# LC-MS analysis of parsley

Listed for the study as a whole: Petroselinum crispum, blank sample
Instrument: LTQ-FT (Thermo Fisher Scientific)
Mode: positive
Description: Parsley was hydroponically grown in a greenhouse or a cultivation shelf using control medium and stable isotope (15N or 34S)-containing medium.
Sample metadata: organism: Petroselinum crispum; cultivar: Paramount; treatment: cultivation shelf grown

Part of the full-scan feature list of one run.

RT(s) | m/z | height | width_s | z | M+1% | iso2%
2865 | 130.0745 | 3.9e4 | 13 | - | - | -
2865 | 654.3128 | 3.9e4 | 28 | - | - | -
2865 | 185.9864 | 3.9e4 | 24 | - | - | -
2865 | 162.7318 | 3.8e4 | 17 | - | - | -
2865 | 649.1744 | 3.7e4 | 20 | - | - | -
2865 | 648.0266 | 3.6e4 | 28 | - | - | -
2865 | 661.3774 | 3.6e4 | 17 | - | - | -
2865 | 108.5008 | 3.4e4 | 17 | - | - | -
2865 | 1294.3380 | 3.3e4 | 22 | - | - | -
2865 | 118.4032 | 3.1e4 | 26 | - | - | -
2865 | 130.3136 | 3.0e4 | 17 | - | - | -
2865 | 433.3215 | 2.9e4 | 22 | - | - | -
2865 | 964.8193 | 2.9e4 | 33 | - | - | -
2865 | 517.7152 | 2.8e4 | 33 | - | - | -
2865 | 130.3162 | 2.8e4 | 17 | - | - | -
2865 | 649.1316 | 2.7e4 | 20 | - | - | -
2865 | 843.0918 | 2.7e4 | 33 | - | - | -
2865 | 750.2007 | 2.6e4 | 33 | - | - | -
2865 | 562.9504 | 2.6e4 | 33 | - | - | -
2865 | 519.2101 | 2.5e4 | 35 | - | - | -
2865 | 649.1111 | 2.4e4 | 17 | - | - | -
2865 | 614.7382 | 2.4e4 | 33 | - | - | -
2865 | 118.4696 | 2.3e4 | 26 | - | - | -
2865 | 130.1939 | 2.3e4 | 20 | - | - | -
2865 | 516.9710 | 2.3e4 | 33 | - | - | -
2865 | 967.4146 | 2.2e4 | 33 | - | - | -
2865 | 649.1938 | 2.1e4 | 13 | - | - | -
2865 | 612.6437 | 2.1e4 | 33 | - | - | -
2865 | 747.0837 | 2.1e4 | 33 | - | - | -
2865 | 130.2767 | 2.0e4 | 17 | - | - | -
2865 | 748.6389 | 2.0e4 | 33 | - | - | -
2865 | 959.6696 | 1.9e4 | 33 | - | - | -
2865 | 561.1933 | 1.9e4 | 33 | - | - | -
2865 | 560.3190 | 1.7e4 | 33 | - | - | -
2865 | 1124.1036 | 1.7e4 | 37 | - | - | -
2865 | 652.2128 | 1.7e4 | 17 | - | - | -
2865 | 675.7475 | 1.7e4 | 35 | - | - | -
2865 | 646.1361 | 1.7e4 | 17 | - | - | -
2865 | 1127.6283 | 1.6e4 | 35 | - | - | -
2865 | 673.2175 | 1.5e4 | 35 | - | - | -
2867 | 108.5566 | 1.0e5 | 20 | - | - | -
2867 | 108.5571 | 1.0e5 | 20 | - | - | -
2867 | 325.3380 | 9.9e4 | 17 | 1 | 25 | -
2867 | 162.7293 | 8.6e4 | 20 | - | - | -
2867 | 650.1735 | 8.5e4 | 20 | - | - | -
2867 | 650.1316 | 8.3e4 | 20 | - | - | -
2867 | 656.1815 | 7.6e4 | 28 | - | - | -
2867 | 216.6122 | 7.1e4 | 17 | 3 | 61 | -
2867 | 651.0912 | 6.6e4 | 26 | 1 | 19 | -
2867 | 650.1108 | 6.2e4 | 20 | - | - | -
2867 | 652.1997 | 6.1e4 | 17 | 1 | 48 | -
2867 | 656.2256 | 6.1e4 | 22 | 1 | 60 | -
2867 | 650.1937 | 5.8e4 | 17 | - | - | -
2867 | 1293.3556 | 5.1e4 | 22 | - | - | -
2867 | 216.9432 | 4.6e4 | 20 | - | - | -
2867 | 144.7929 | 4.3e4 | 19 | - | - | -
2867 | 360.1937 | 4.2e4 | 17 | - | - | -
2867 | 186.2323 | 4.1e4 | 19 | - | - | -
2867 | 651.2253 | 4.1e4 | 26 | 1 | 34 | -
2867 | 651.2301 | 4.0e4 | 26 | 1 | 35 | -
2867 | 297.0416 | 4.0e4 | 17 | - | - | -
2867 | 118.7376 | 3.8e4 | 15 | - | - | -
2867 | 216.9410 | 3.8e4 | 17 | - | - | -
2867 | 651.2352 | 3.6e4 | 26 | 1 | 31 | -
2867 | 118.8380 | 3.5e4 | 15 | - | - | -
2867 | 651.2403 | 3.5e4 | 24 | 1 | 28 | -
2867 | 297.2506 | 3.5e4 | 15 | - | - | -
2867 | 186.9780 | 3.4e4 | 13 | - | - | -
2867 | 360.5011 | 3.4e4 | 17 | - | - | -
2867 | 434.9946 | 3.3e4 | 17 | - | - | -
2867 | 297.0051 | 3.3e4 | 15 | - | - | -
2867 | 360.8628 | 3.2e4 | 17 | - | - | -
2867 | 641.2414 | 3.0e4 | 17 | - | - | -
2867 | 118.9379 | 3.0e4 | 13 | - | - | -
2867 | 651.2455 | 3.0e4 | 26 | 1 | 33 | -
2867 | 649.9590 | 3.0e4 | 19 | - | - | -
2867 | 651.2506 | 3.0e4 | 24 | 1 | 33 | -
2867 | 651.2554 | 2.9e4 | 26 | 1 | 30 | -
2867 | 186.2120 | 2.7e4 | 19 | - | - | -
2867 | 519.1180 | 2.7e4 | 45 | - | - | -
2867 | 118.8713 | 2.6e4 | 17 | - | - | -
2867 | 155.3877 | 2.5e4 | 15 | - | - | -
2867 | 162.6046 | 2.3e4 | 17 | - | - | -
2867 | 359.8868 | 2.3e4 | 15 | - | - | -
2867 | 100.5213 | 2.3e4 | 17 | - | - | -
2867 | 296.8329 | 2.2e4 | 15 | - | - | -
2867 | 100.4496 | 2.2e4 | 13 | - | - | -
2867 | 562.0705 | 2.2e4 | 33 | - | - | -
2867 | 171.1600 | 2.2e4 | 15 | - | - | -
2867 | 324.8379 | 2.1e4 | 15 | - | - | -
2867 | 155.3206 | 2.1e4 | 15 | - | - | -
2867 | 118.7042 | 2.0e4 | 15 | - | - | -
2867 | 651.2921 | 2.0e4 | 28 | - | - | -
2867 | 171.0094 | 2.0e4 | 15 | - | - | -
2867 | 155.3306 | 2.0e4 | 15 | - | - | -
2867 | 118.8049 | 1.9e4 | 11 | - | - | -
2867 | 186.8953 | 1.9e4 | 15 | - | - | -
2867 | 118.8385 | 1.9e4 | 11 | - | - | -
2867 | 1120.6010 | 1.9e4 | 33 | - | - | -
2867 | 162.6066 | 1.9e4 | 13 | - | - | -
2867 | 677.0197 | 1.8e4 | 33 | - | - | -
2867 | 155.2635 | 1.8e4 | 15 | - | - | -
2867 | 100.4500 | 1.8e4 | 13 | - | - | -
2867 | 360.8089 | 1.7e4 | 15 | - | - | -
2867 | 297.4599 | 1.7e4 | 15 | - | - | -
2867 | 187.3092 | 1.7e4 | 13 | - | - | -
2867 | 652.2182 | 1.6e4 | 17 | - | - | -
2867 | 361.1712 | 1.6e4 | 15 | - | - | -
2867 | 100.4730 | 1.6e4 | 15 | - | - | -
2867 | 171.1479 | 1.5e4 | 15 | - | - | -
2869 | 118.8376 | 5.2e4 | 15 | - | - | -
2869 | 650.9592 | 5.0e4 | 26 | - | - | -
2869 | 187.0607 | 4.0e4 | 11 | 3 | 32 | -
2869 | 118.7376 | 3.7e4 | 15 | - | - | -
2869 | 324.8327 | 3.5e4 | 16 | - | - | -
2869 | 162.6055 | 3.4e4 | 13 | - | - | -
2869 | 1310.4007 | 3.3e4 | 26 | - | - | -
2869 | 171.0786 | 2.4e4 | 19 | - | - | -
2869 | 145.3670 | 2.4e4 | 13 | - | - | -
2869 | 185.9661 | 2.4e4 | 22 | - | - | -
2869 | 296.5881 | 2.2e4 | 15 | - | - | -
2869 | 145.3166 | 2.2e4 | 13 | - | - | -
2869 | 171.0907 | 2.1e4 | 15 | - | - | -
2869 | 360.2474 | 2.0e4 | 15 | - | - | -
2869 | 145.3173 | 2.0e4 | 13 | - | - | -
2869 | 360.4344 | 1.9e4 | 15 | - | - | -
2869 | 296.8781 | 1.9e4 | 15 | 3 | 77 | -
2869 | 651.3016 | 1.8e4 | 28 | - | - | -
2869 | 100.5209 | 1.7e4 | 13 | - | - | -
2869 | 145.4166 | 1.7e4 | 13 | - | - | -
2869 | 100.5456 | 1.7e4 | 11 | - | - | -
2869 | 297.0869 | 1.7e4 | 15 | - | - | -
2869 | 360.7421 | 1.6e4 | 13 | - | - | -
2869 | 644.2111 | 1.6e4 | 15 | - | - | -
2869 | 145.2667 | 1.6e4 | 13 | - | - | -
2869 | 645.2127 | 1.6e4 | 11 | - | - | -
2869 | 145.4173 | 1.5e4 | 13 | - | - | -
2869 | 216.5038 | 1.5e4 | 19 | - | - | -
2871 | 641.2778 | 6.2e4 | 28 | - | - | -
2871 | 130.1550 | 4.3e4 | 21 | - | - | -
2871 | 162.9823 | 3.6e4 | 17 | - | - | -
2871 | 613.8388 | 2.7e4 | 31 | - | - | -
2871 | 552.4542 | 2.2e4 | 31 | - | - | -
2871 | 526.1485 | 2.2e4 | 35 | - | - | -
2871 | 480.3969 | 1.7e4 | 31 | - | - | -
2871 | 433.5587 | 1.7e4 | 26 | - | - | -
2871 | 650.9416 | 1.6e4 | 30 | 3 | 144 | -
2871 | 1299.1861 | 1.6e4 | 26 | - | - | -
2873 | 130.3957 | 5.8e4 | 10 | - | - | -
2873 | 130.4359 | 4.6e4 | 12 | - | - | -
2873 | 260.7920 | 3.8e4 | 6 | - | - | -
2873 | 434.9962 | 3.7e4 | 6 | - | - | -
2873 | 100.4979 | 2.4e4 | 13 | - | - | -
2873 | 432.8781 | 2.3e4 | 26 | - | - | -
2873 | 185.9046 | 2.0e4 | 12 | - | - | -
2873 | 1303.1131 | 1.8e4 | 28 | - | - | -
2873 | 1313.4652 | 1.7e4 | 6 | - | - | -
2875 | 661.2961 | 6.8e4 | 26 | - | - | -
2875 | 690.5641 | 2.2e4 | 33 | - | - | -
2877 | 641.3178 | 6.9e4 | 19 | - | - | -
2877 | 661.3391 | 5.9e4 | 28 | - | - | -
2877 | 1301.2113 | 3.7e4 | 45 | - | - | -
2877 | 647.1845 | 2.1e4 | 26 | - | - | -
2879 | 1301.2506 | 3.7e4 | 19 | - | - | -
2881 | 646.1993 | 9.9e4 | 41 | - | - | -
2881 | 661.2777 | 4.2e4 | 15 | - | - | -
2881 | 641.3369 | 4.2e4 | 20 | - | - | -
2881 | 653.1758 | 4.0e4 | 13 | - | - | -
2881 | 661.2562 | 1.6e4 | 13 | - | - | -
2883 | 746.1107 | 2.6e4 | 19 | 1 | 32 | -
2883 | 745.1033 | 2.2e4 | 17 | - | - | -
2885 | 767.2652 | 1.9e4 | 15 | - | - | -
2885 | 715.1964 | 1.8e4 | 15 | 1 | 35 | -
2888 | 535.1134 | 1.9e4 | 13 | 1 | 20 | -
2888 | 386.0933 | 1.5e4 | 19 | 1 | 17 | -
2892 | 399.1679 | 2.5e4 | 17 | 1 | 17 | -
2894 | 434.2053 | 1.8e4 | 17 | 1 | 18 | -
2896 | 417.1787 | 2.7e4 | 17 | - | - | -
2896 | 753.2852 | 2.4e4 | 24 | - | - | -
2896 | 907.3152 | 1.7e4 | 17 | 1 | 43 | 13
2896 | 681.2032 | 1.6e4 | 17 | - | - | -
2902 | 370.6407 | 4.4e4 | 11 | 2 | 30 | -
2902 | 797.2382 | 3.3e4 | 15 | 1 | 29 | -
2907 | 446.1805 | 5.8e4 | 41 | 2 | 30 | -
2907 | 937.2887 | 5.1e4 | 11 | 1 | 37 | -
2907 | 767.2635 | 3.2e4 | 15 | 1 | 26 | -
2909 | 665.1786 | 5.4e4 | 15 | - | - | -
2909 | 714.2988 | 2.5e4 | 21 | - | - | -
2909 | 691.1946 | 2.1e4 | 19 | 1 | 30 | -
2915 | 565.1240 | 3.6e4 | 19 | 1 | 22 | -
2915 | 136.2373 | 2.5e4 | 15 | - | - | -
2915 | 680.9539 | 2.0e4 | 27 | 1 | 38 | -
2915 | 681.3777 | 1.9e4 | 13 | 1 | 30 | -
2917 | 301.0722 | 2.6e4 | 19 | 1 | 13 | -
2919 | 356.6670 | 2.4e4 | 15 | 2 | 30 | -
2919 | 775.1137 | 1.6e4 | 24 | - | - | -
2921 | 551.1443 | 5.9e4 | 19 | 1 | 18 | -
2921 | 429.1420 | 5.3e4 | 17 | 1 | 17 | -
2921 | 776.1202 | 2.2e4 | 24 | 1 | 37 | -
2921 | 411.1315 | 2.1e4 | 19 | 1 | 19 | -
